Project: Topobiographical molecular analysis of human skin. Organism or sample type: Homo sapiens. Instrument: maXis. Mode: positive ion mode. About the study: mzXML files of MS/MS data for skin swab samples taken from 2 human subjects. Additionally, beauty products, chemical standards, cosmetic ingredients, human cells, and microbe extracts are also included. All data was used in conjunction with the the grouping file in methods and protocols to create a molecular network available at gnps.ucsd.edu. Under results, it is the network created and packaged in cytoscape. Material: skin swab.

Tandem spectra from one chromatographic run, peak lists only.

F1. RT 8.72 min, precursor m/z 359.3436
- S (above 50% of base peak): 163.074
- M (10-50%): 105.033	164.076
- W (below 10%): 98.909	106.036	107.966	123.046	127.112	135.095	181.108	241.039	241.249	323.224	345.348

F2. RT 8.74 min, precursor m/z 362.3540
- S (above 50% of base peak): 163.075
- M (10-50%): 105.032	164.078
- W (below 10%): 106.035	135.102	165.077	209.122	216.922	233.074	243.102	345.334	346.335

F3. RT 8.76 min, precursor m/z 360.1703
- S (above 50% of base peak): 163.075
- M (10-50%): 105.033	164.079
- W (below 10%): 95.084	106.036	107.968	137.819	165.085	232.164	268.306

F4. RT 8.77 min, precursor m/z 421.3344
- S (above 50% of base peak): 217.158
- M (10-50%): 119.083	127.148	149.022	156.092	195.121	199.145	218.160	313.311	325.248	419.336
- W (below 10%): 121.101	177.166	203.176	231.170	275.158	337.247	403.339

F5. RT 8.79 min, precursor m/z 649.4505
- S (above 50% of base peak): 337.103
- M (10-50%): 338.101	647.479
- W (below 10%): 109.101	183.220	195.066	247.211	249.147	279.213	293.300	296.195	339.111	365.138	405.363	411.355	426.383	427.359	442.269

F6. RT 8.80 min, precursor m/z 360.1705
- S (above 50% of base peak): 163.075
- M (10-50%): 105.034	164.078
- W (below 10%): 78.086	106.035	107.040	165.080	289.712	316.722

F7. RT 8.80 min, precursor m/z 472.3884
- S (above 50% of base peak): 143.069	437.360	455.373
- M (10-50%): 113.058	125.059	144.075	175.014	277.145	277.285	295.296	296.296	337.103	416.251	438.349	439.363	456.372	457.375
- W (below 10%): 161.075

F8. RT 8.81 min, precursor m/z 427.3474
- S (above 50% of base peak): 409.344	427.353
- M (10-50%): 158.071	173.095	203.183	233.117	269.186	331.255	407.335	410.350	425.288	425.356
- W (below 10%): 95.083	139.940	147.123	209.188	221.135	235.255

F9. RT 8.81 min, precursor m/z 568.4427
- S (above 50% of base peak): 277.179	295.189
- M (10-50%): 97.069	109.065	125.060	125.095	141.085	146.105	153.089	169.088	173.157	183.100	195.102	213.108	296.194	525.308	566.401	566.507

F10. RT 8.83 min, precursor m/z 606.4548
- S (above 50% of base peak): 269.718	365.139	597.955	598.448	603.443	603.478
- M (10-50%): 123.085	175.132	366.127	386.783	414.375	416.360	444.379	447.296	587.437	598.953	600.452	603.003

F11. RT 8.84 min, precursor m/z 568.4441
- S (above 50% of base peak): 295.189
- M (10-50%): 125.095	183.100	195.102	259.168	277.179	296.194
- W (below 10%): 145.099	149.129	151.113	167.106	213.111	260.172	278.184	279.197	293.176	549.473	568.446

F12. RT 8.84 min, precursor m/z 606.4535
- S (above 50% of base peak): 597.949	598.453	599.473	600.432	600.936	603.437
- M (10-50%): 112.072	115.112	159.137	173.151	299.774	414.828	445.325	453.346	502.395	589.466	604.366	604.933
